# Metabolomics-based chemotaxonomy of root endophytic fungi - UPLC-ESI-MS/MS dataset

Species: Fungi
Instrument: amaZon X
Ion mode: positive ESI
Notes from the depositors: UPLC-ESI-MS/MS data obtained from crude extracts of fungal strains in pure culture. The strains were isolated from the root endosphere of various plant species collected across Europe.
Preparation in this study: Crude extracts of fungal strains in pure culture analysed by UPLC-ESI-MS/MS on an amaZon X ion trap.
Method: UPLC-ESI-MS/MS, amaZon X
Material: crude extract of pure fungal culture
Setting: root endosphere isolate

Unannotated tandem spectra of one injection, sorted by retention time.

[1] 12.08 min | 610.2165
[332.099,999];[333.101,317];[330.076,231];[331.180,122];[591.371,118];[592.241,89];[591.041,72];[467.393,64];[562.210,62];[592.407,60];[326.106,52];[540.280,51];[593.388,48];[538.450,46]

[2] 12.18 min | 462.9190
[241.040,999];[309.319,773];[459.241,275];[306.147,240];[241.991,239];[305.091,218];[429.206,182];[445.216,159];[309.714,152];[344.241,149];[393.116,149];[427.358,146];[461.235,146];[403.171,143]

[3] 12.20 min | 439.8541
[423.233,999];[421.259,910];[405.233,571];[219.064,477];[422.301,332];[393.235,306];[259.171,290];[205.166,220];[153.050,154];[299.121,127];[241.115,123];[315.141,119];[403.241,101];[277.155,99]

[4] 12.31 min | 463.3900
[417.231,999];[443.256,510];[155.136,471];[241.019,449];[404.128,357];[310.291,306];[418.247,289];[444.223,240];[255.122,215];[427.204,196];[446.202,189];[305.059,176];[337.150,140];[447.897,139]

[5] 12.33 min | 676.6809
[563.251,999];[336.130,719];[350.142,517];[549.238,363];[463.278,228];[657.263,220];[564.350,220];[218.077,201];[620.225,182];[481.147,158];[550.309,136];[659.518,120];[449.208,107];[337.097,106]

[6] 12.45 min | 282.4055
[247.221,999];[265.205,610];[149.118,198];[248.241,149];[163.123,148];[121.121,129];[266.255,129];[109.119,128];[135.057,128];[123.105,124];[191.109,101];[177.106,85];[111.125,68];[151.130,61]

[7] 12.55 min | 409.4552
[269.140,999];[211.105,564];[391.327,263];[270.160,196];[212.154,176];[267.140,125];[251.104,111];[285.112,93];[392.296,89];[199.126,88];[245.094,81];[296.269,76];[215.064,72];[283.077,68]

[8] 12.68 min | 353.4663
[334.017,999];[277.990,318];[332.960,289];[334.222,254];[268.991,209];[296.117,191];[301.303,187];[335.401,170];[224.959,134];[129.042,115];[187.114,110];[331.928,102];[336.301,84];[334.987,48]

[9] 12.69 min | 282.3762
[265.195,999];[247.202,762];[263.145,628];[248.206,332];[149.102,311];[163.134,215];[245.235,158];[191.174,150];[121.089,138];[177.114,136];[135.072,134];[109.066,107];[125.150,88];[266.181,87]

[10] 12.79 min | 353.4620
[334.078,999];[335.119,281];[332.121,213];[336.145,153];[339.087,130];[191.149,127];[255.934,93];[306.176,89];[279.211,82];[310.928,76];[273.805,70];[326.980,68];[221.181,66];[269.030,65]

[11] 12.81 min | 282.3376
[247.202,999];[265.193,703];[263.162,369];[245.163,245];[149.103,199];[135.174,147];[109.125,133];[248.285,132];[163.085,118];[121.068,90];[181.142,73];[107.057,70];[177.171,64];[155.038,62]

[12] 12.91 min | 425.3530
[407.258,999];[283.133,906];[301.127,840];[405.183,328];[408.284,290];[265.108,219];[355.127,210];[406.118,166];[302.163,161];[323.175,125];[284.238,119];[259.155,118];[151.023,117];[205.058,113]

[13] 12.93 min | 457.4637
[200.132,999];[376.110,748];[439.310,631];[438.334,515];[441.226,283];[440.323,219];[315.067,208];[395.289,167];[413.334,163];[421.370,156];[425.292,154];[340.138,149];[437.423,136];[423.299,134]

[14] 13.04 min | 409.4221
[284.146,999];[285.116,740];[267.147,573];[391.252,473];[389.221,456];[283.135,306];[225.113,224];[265.155,208];[392.239,197];[227.100,192];[249.169,191];[365.244,169];[268.121,168];[390.257,165]

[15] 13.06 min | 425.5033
[407.221,999];[301.102,373];[409.240,299];[408.271,288];[283.137,211];[365.207,179];[284.122,174];[265.032,147];[394.385,118];[406.213,117];[298.156,112];[379.269,111];[312.297,106];[245.105,102]

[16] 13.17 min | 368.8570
[348.117,999];[254.241,967];[199.182,885];[274.898,686];[326.661,679];[333.178,670];[212.147,568];[366.242,555];[306.053,550];[241.928,533];[215.178,482];[349.308,423];[357.897,417];[308.325,394]

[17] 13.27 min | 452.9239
[312.364,999];[313.371,211];[310.350,100];[184.202,63];[172.187,59];[436.273,25];[311.308,24];[413.219,22]

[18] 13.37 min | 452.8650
[312.364,999];[313.369,242];[310.358,119];[172.195,48];[184.151,32];[435.306,32];[413.100,26];[314.356,25];[391.198,23]

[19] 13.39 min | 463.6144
[355.184,999];[356.199,207];[445.236,110];[447.322,77];[335.178,61];[306.270,49];[444.240,46];[357.123,36];[392.327,35];[324.200,34];[427.323,32];[307.105,30];[325.206,29];[380.975,29]

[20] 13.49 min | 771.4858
[515.332,999];[489.341,778];[599.455,515];[597.399,440];[513.319,315];[516.312,274];[514.310,220];[490.303,152];[487.368,148];[600.444,115];[577.417,98];[611.302,76];[598.390,74];[723.312,54]

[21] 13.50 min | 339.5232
[184.988,999];[188.927,613];[198.890,491];[170.947,436];[226.948,426];[297.083,422];[212.952,388];[241.000,382];[303.240,372];[333.046,317];[224.981,312];[223.033,295];[269.055,289];[239.005,271]

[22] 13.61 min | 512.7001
[283.239,999];[256.250,967];[284.257,351];[311.272,262];[257.233,199];[228.212,188];[255.224,88];[312.320,63];[229.221,60];[285.153,45];[495.166,32];[246.175,31];[494.270,27];[274.279,24]

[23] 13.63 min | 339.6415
[184.967,999];[198.982,966];[303.278,707];[226.951,675];[241.007,609];[170.946,515];[254.981,485];[283.065,473];[188.922,418];[174.929,408];[321.145,401];[216.999,387];[311.065,367];[223.023,352]

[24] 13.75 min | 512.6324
[256.226,999];[283.250,744];[437.271,288];[341.286,264];[284.233,234];[493.150,180];[228.204,158];[435.235,154];[495.064,154];[379.678,120];[311.328,118];[257.203,113];[495.333,105];[379.167,104]

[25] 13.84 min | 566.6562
[387.202,999];[341.265,663];[387.679,370];[388.243,335];[342.267,196];[386.270,123];[388.697,114];[359.269,64];[507.202,55];[415.260,51];[551.359,45];[389.756,41];[415.060,31];[491.995,29]

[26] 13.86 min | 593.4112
[574.444,999];[313.059,429];[575.494,396];[556.510,186];[576.005,114];[574.843,96];[341.191,85];[557.478,75];[553.096,67];[573.936,60];[387.236,59];[576.330,53];[463.214,48];[303.162,48]

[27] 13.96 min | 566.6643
[549.344,999];[548.398,964];[493.313,815];[387.245,730];[437.300,620];[296.277,615];[547.358,573];[341.272,570];[298.289,542];[388.199,518];[387.706,356];[548.616,340];[550.323,319];[439.219,302]

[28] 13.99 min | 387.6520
[341.272,999];[254.096,370];[316.159,351];[369.101,333];[315.193,319];[303.111,271];[267.051,221];[385.366,216];[344.206,202];[370.224,201];[342.287,197];[340.995,194];[301.113,176];[368.394,161]

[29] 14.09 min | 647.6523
[441.240,999];[591.306,670];[385.205,366];[442.229,289];[329.172,219];[291.093,190];[592.284,190];[347.115,155];[386.201,144];[273.074,105];[234.997,104];[630.315,102];[423.215,82];[489.373,78]

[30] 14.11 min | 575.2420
[556.503,999];[538.494,495];[557.464,389];[280.239,281];[539.499,204];[276.270,166];[376.283,127];[394.355,92];[295.272,78];[259.143,75];[510.578,74];[263.192,67];[558.414,63];[277.106,54]

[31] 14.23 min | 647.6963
[441.244,999];[591.341,542];[385.190,348];[442.259,295];[329.137,232];[592.338,223];[235.026,173];[347.148,161];[535.300,119];[291.086,117];[348.141,80];[386.147,79];[403.199,71];[330.159,61]

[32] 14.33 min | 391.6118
[148.996,999];[279.023,328];[166.999,232];[113.109,82];[149.994,80];[121.021,24];[280.123,23];[260.270,21];[279.826,20]

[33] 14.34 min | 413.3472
[301.076,999];[188.941,126];[302.087,125];[170.948,88]

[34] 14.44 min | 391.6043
[149.002,999];[279.017,296];[166.979,218];[289.135,85];[150.000,68];[113.091,45];[249.109,43];[279.991,42];[290.126,41];[167.947,40];[260.807,38];[199.034,37];[121.069,35];[261.081,35]

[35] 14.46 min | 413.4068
[393.278,999];[301.080,955];[394.294,349];[188.990,167];[395.248,162];[170.980,145];[269.196,136];[302.068,132];[283.245,87];[268.075,87];[267.084,75];[309.193,63];[173.015,62];[365.177,60]

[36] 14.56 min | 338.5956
[303.284,999];[321.283,990];[322.280,200];[304.339,198];[149.161,121];[163.115,92];[111.091,89];[135.118,80];[191.169,66];[198.154,66];[177.125,64];[254.271,63];[121.085,62];[142.118,61]

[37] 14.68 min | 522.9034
[298.344,999];[270.304,751];[299.327,139];[271.272,90];[296.173,33];[268.207,30];[324.023,21]

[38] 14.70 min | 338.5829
[321.250,999];[303.275,931];[322.282,286];[304.341,200];[149.118,162];[233.150,110];[163.152,101];[121.165,87];[247.259,87];[296.258,86];[177.108,83];[268.239,79];[135.070,71];[191.142,57]

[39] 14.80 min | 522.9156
[298.343,999];[270.297,758];[505.153,95];[391.146,61];[505.460,52];[506.118,52];[461.326,49];[503.164,48];[463.172,41];[506.402,41];[165.116,38];[392.233,38];[371.104,36];[324.090,35]

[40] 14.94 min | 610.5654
[355.014,999];[356.001,352];[268.931,194];[356.984,82];[284.986,78];[269.906,41];[270.924,27];[371.068,27];[376.413,26];[285.950,24]

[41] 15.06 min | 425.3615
[407.299,999];[215.128,411];[408.313,342];[273.177,133];[233.174,129];[283.146,106];[301.210,80];[259.133,70];[255.176,58];[216.203,58];[311.241,57];[269.135,50];[241.150,48];[217.102,48]

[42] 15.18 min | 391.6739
[265.122,999];[266.124,691];[267.117,502];[173.070,423];[149.006,361];[307.086,191];[237.090,140];[268.130,131];[199.098,117];[225.078,115];[167.039,114];[321.095,108];[251.115,101];[373.230,100]

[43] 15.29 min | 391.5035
[148.972,999];[266.096,445];[265.127,408];[279.069,330];[173.010,257];[278.787,241];[267.117,203];[307.149,174];[373.191,126];[211.179,111];[271.055,106];[167.010,105];[348.345,104];[368.710,97]

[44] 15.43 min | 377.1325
[293.163,999];[251.089,709];[249.119,488];[223.154,294];[307.156,288];[213.137,214];[171.035,195];[294.116,194];[252.166,188];[283.268,174];[183.095,170];[250.065,169];[195.029,153];[297.258,148]

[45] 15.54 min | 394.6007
[134.076,999];[323.205,392];[322.217,319];[135.038,122];[324.172,101];[282.202,88];[308.170,69];[268.076,39];[252.156,27];[250.941,25];[269.232,24];[283.178,20]

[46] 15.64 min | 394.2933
[268.143,999];[269.111,365];[335.246,173];[267.141,167];[211.159,85];[270.158,81];[199.111,79];[283.136,70];[134.048,57];[291.159,41];[265.189,40];[253.058,39];[281.201,38];[171.084,38]

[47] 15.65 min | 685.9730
[529.210,999];[666.991,945];[515.383,694];[663.272,612];[655.428,478];[585.196,470];[429.928,452];[616.522,434];[640.374,415];[617.522,395];[543.241,360];[669.312,269];[637.802,252];[513.053,227]

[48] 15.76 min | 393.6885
[268.156,999];[269.153,429];[134.076,334];[267.113,211];[335.203,137];[323.259,118];[251.089,91];[322.178,71];[270.097,69];[211.065,67];[199.098,58];[171.064,51];[283.255,51];[265.151,47]

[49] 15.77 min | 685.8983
[515.331,999];[656.344,999];[429.023,904];[641.053,837];[683.241,703];[616.378,606];[575.460,542];[513.522,541];[607.366,500];[371.255,469];[667.303,460];[471.397,455];[639.928,445];[615.193,428]

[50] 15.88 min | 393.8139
[268.144,999];[269.154,360];[134.070,339];[335.220,195];[267.166,187];[322.256,135];[323.157,119];[199.105,102];[211.102,90];[251.128,65];[375.321,59];[336.220,58];[337.246,56];[270.201,55]

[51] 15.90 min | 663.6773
[607.312,999];[551.284,888];[552.247,342];[495.258,296];[608.289,264];[496.261,242];[549.304,148];[336.144,86];[490.404,84];[489.307,79];[553.210,48];[449.292,46];[608.414,42];[550.301,40]

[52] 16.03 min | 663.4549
[551.268,999];[607.317,948];[549.261,353];[608.300,350];[552.271,288];[336.229,277];[489.349,257];[495.215,240];[496.221,177];[550.248,103];[490.301,77];[449.180,76];[297.162,74];[647.368,54]

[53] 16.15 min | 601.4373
[349.149,999];[599.395,260];[459.312,156];[545.358,141];[350.185,120];[591.272,103];[415.150,101];[523.340,81];[451.287,74];[529.339,71];[275.304,67];[309.121,65];[421.084,58];[416.204,55]

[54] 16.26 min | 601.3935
[599.501,999];[349.078,813];[557.337,457];[415.246,379];[532.277,341];[319.073,290];[529.329,287];[583.382,284];[327.085,253];[533.482,239];[584.298,238];[546.444,215];[431.377,175];[552.266,168]

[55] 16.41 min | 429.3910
[165.019,999];[411.193,571];[410.316,477];[301.052,446];[261.068,379];[384.221,351];[339.153,334];[413.800,319];[389.103,276];[286.024,256];[205.095,248];[383.200,235];[337.100,230];[249.272,224]

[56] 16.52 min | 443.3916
[261.096,999];[301.079,353];[314.123,352];[427.252,345];[407.230,341];[403.068,315];[397.149,297];[423.400,279];[317.147,265];[297.204,260];[401.793,254];[349.991,249];[316.116,240];[315.199,236]

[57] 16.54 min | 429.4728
[301.120,999];[261.092,612];[387.207,493];[411.215,450];[285.228,391];[367.229,352];[299.133,333];[410.223,318];[165.056,296];[337.091,275];[412.292,274];[284.190,267];[339.095,257];[273.105,227]

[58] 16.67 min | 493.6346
[381.186,999];[382.183,207];[269.057,111];[447.369,31];[383.071,27];[353.142,26];[195.053,24];[313.231,21]

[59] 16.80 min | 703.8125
[569.372,999];[419.193,608];[570.390,404];[413.721,401];[602.346,341];[659.279,327];[577.246,326];[702.276,326];[635.430,314];[633.329,281];[656.900,273];[658.385,259];[350.074,207];[642.073,204]

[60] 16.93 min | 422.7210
[336.240,999];[337.254,356];[134.083,192];[148.090,92];[350.288,82];[338.293,79];[322.255,76];[351.297,63];[195.084,41];[296.208,36];[377.217,29];[239.113,21]

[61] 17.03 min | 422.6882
[336.259,999];[337.231,287];[148.130,148];[134.081,120];[322.217,96];[195.042,75];[350.303,71];[323.243,64];[351.260,51];[352.274,41];[377.234,40];[376.878,39];[296.205,36];[364.212,31]

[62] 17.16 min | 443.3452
[261.129,999];[408.200,350];[315.158,292];[425.235,279];[339.133,223];[351.117,218];[427.163,183];[306.819,178];[225.108,176];[292.996,174];[424.150,168];[385.135,166];[266.151,160];[357.150,145]

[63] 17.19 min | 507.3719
[349.086,999];[350.140,734];[421.196,510];[299.186,357];[351.221,354];[381.101,339];[300.169,266];[339.107,215];[410.058,198];[195.072,198];[505.391,198];[199.040,192];[488.222,180];[343.238,180]

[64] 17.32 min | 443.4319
[261.083,999];[313.068,310];[306.823,231];[339.132,219];[314.101,217];[427.164,208];[425.135,207];[377.032,155];[441.331,152];[301.135,150];[315.232,134];[276.928,129];[399.019,116];[173.072,116]

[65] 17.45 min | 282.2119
[265.224,999];[247.251,845];[121.135,684];[125.155,638];[245.152,536];[240.201,487];[111.110,439];[191.073,341];[176.995,320];[123.022,305];[264.081,231];[109.115,225];[137.085,191];[263.029,189]

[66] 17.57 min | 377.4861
[293.193,999];[251.152,440];[307.201,258];[294.151,210];[253.159,199];[283.207,180];[252.158,159];[297.198,154];[183.093,147];[199.107,133];[227.135,129];[269.186,109];[335.229,102];[209.104,96]

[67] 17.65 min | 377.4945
[293.166,999];[251.165,414];[253.142,202];[307.173,202];[294.161,154];[297.178,127];[183.074,115];[283.167,100];[213.088,99];[252.099,90];[199.119,79];[269.188,78];[197.109,75];[279.229,72]

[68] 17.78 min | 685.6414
[515.365,999];[429.067,465];[513.322,437];[405.233,377];[640.325,294];[596.221,288];[668.295,279];[545.406,278];[641.397,270];[683.411,220];[618.852,207];[644.321,203];[502.283,198];[314.189,196]

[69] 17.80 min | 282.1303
[265.238,999];[247.165,678];[240.221,579];[263.166,313];[149.070,234];[121.106,226];[238.003,216];[202.866,203];[262.128,198];[209.928,193];[165.101,192];[191.076,183];[212.175,175];[238.293,170]

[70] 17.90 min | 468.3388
[339.154,999];[299.229,873];[337.179,806];[355.067,512];[338.112,493];[412.220,462];[340.107,412];[335.156,403];[391.182,394];[439.226,374];[433.264,372];[434.353,335];[419.303,315];[311.117,299]

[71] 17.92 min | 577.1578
[575.378,999];[265.266,348];[566.560,320];[336.145,300];[560.481,260];[520.616,229];[557.468,199];[534.613,197];[422.152,195];[559.296,184];[553.640,181];[555.212,180];[202.928,170];[568.593,159]

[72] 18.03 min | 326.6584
[186.239,999];[301.778,152];[293.143,92];[303.668,89];[187.228,88];[303.964,57];[279.034,57];[302.216,54];[163.072,52];[322.979,51];[323.760,50];[290.037,46];[317.059,44];[232.877,43]

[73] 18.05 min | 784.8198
[760.394,999];[771.693,865];[527.401,813];[765.556,791];[501.286,784];[765.112,765];[729.747,751];[759.338,746];[761.431,739];[738.089,663];[642.209,655];[767.434,639];[775.338,637];[752.195,607]

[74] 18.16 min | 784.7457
[763.240,999];[765.106,872];[767.487,739];[772.198,731];[527.280,715];[599.374,584];[758.929,572];[626.503,529];[763.499,476];[502.226,474];[718.501,468];[736.464,466];[504.291,451];[683.405,447]

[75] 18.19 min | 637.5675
[620.539,999];[357.215,811];[495.434,466];[616.260,400];[431.327,369];[586.789,369];[618.127,330];[335.203,306];[359.203,297];[626.987,286];[336.111,286];[619.224,280];[619.983,280];[628.959,280]

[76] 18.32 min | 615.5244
[597.389,999];[598.473,364];[505.450,251];[523.376,224];[597.607,173];[531.302,123];[599.418,116];[604.611,114];[596.450,112];[415.207,105];[564.855,102];[355.275,99];[541.496,98];[517.307,98]

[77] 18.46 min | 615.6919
[597.369,999];[598.545,350];[335.164,173];[553.724,166];[569.642,166];[523.363,163];[597.831,155];[541.349,155];[545.363,136];[579.782,133];[287.204,129];[568.634,125];[353.286,121];[554.613,121]

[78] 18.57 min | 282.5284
[247.230,999];[265.267,582];[183.982,359];[259.784,258];[177.204,243];[248.225,229];[163.132,199];[201.932,192];[264.142,180];[241.812,141];[137.076,130];[151.149,127];[261.031,127];[266.161,125]

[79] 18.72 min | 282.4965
[247.185,999];[265.236,578];[248.197,193];[261.013,187];[247.287,165];[183.996,162];[137.175,148];[163.063,129];[266.220,111];[135.098,104];[263.936,98];[177.059,97];[278.971,85];[259.776,81]

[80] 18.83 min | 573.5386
[527.748,999];[513.709,922];[525.785,307];[528.794,175];[514.693,155];[511.736,147];[526.767,140];[533.141,138];[532.405,132];[534.450,128];[534.950,121];[533.731,115];[528.461,98];[534.059,89]

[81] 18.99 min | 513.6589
[487.178,999];[513.652,930];[486.566,823];[505.483,730];[486.031,657];[503.035,595];[466.786,582];[505.900,543];[508.155,542];[495.210,484];[506.772,481];[491.981,466];[467.742,463];[507.512,459]

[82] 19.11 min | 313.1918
[109.116,999];[123.068,974];[295.299,637];[219.176,632];[257.180,549];[137.117,527];[111.135,476];[179.117,360];[293.209,354];[237.058,303];[101.087,290];[284.861,273];[177.959,266];[289.689,227]

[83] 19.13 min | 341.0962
[285.213,999];[294.257,848];[165.100,652];[294.812,511];[107.081,425];[111.122,400];[197.178,391];[322.170,390];[137.067,387];[121.059,358];[266.241,354];[247.247,350];[109.082,344];[312.070,310]

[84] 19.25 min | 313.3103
[257.221,999];[137.146,674];[109.129,555];[123.037,542];[219.108,525];[111.102,468];[163.204,429];[204.022,381];[133.022,374];[221.161,348];[247.834,333];[283.808,327];[269.779,326];[289.722,319]

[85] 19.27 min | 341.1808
[123.052,999];[137.052,901];[300.139,858];[124.977,705];[288.117,578];[294.777,565];[265.211,521];[300.678,476];[322.970,459];[285.272,456];[187.110,433];[151.063,421];[282.710,420];[327.303,400]

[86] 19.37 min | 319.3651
[301.062,999];[283.085,810];[231.022,290];[219.001,245];[267.030,186];[295.825,162];[216.987,97];[248.918,88];[284.091,84];[257.065,79];[296.123,71];[297.828,71];[299.766,69];[204.948,69]
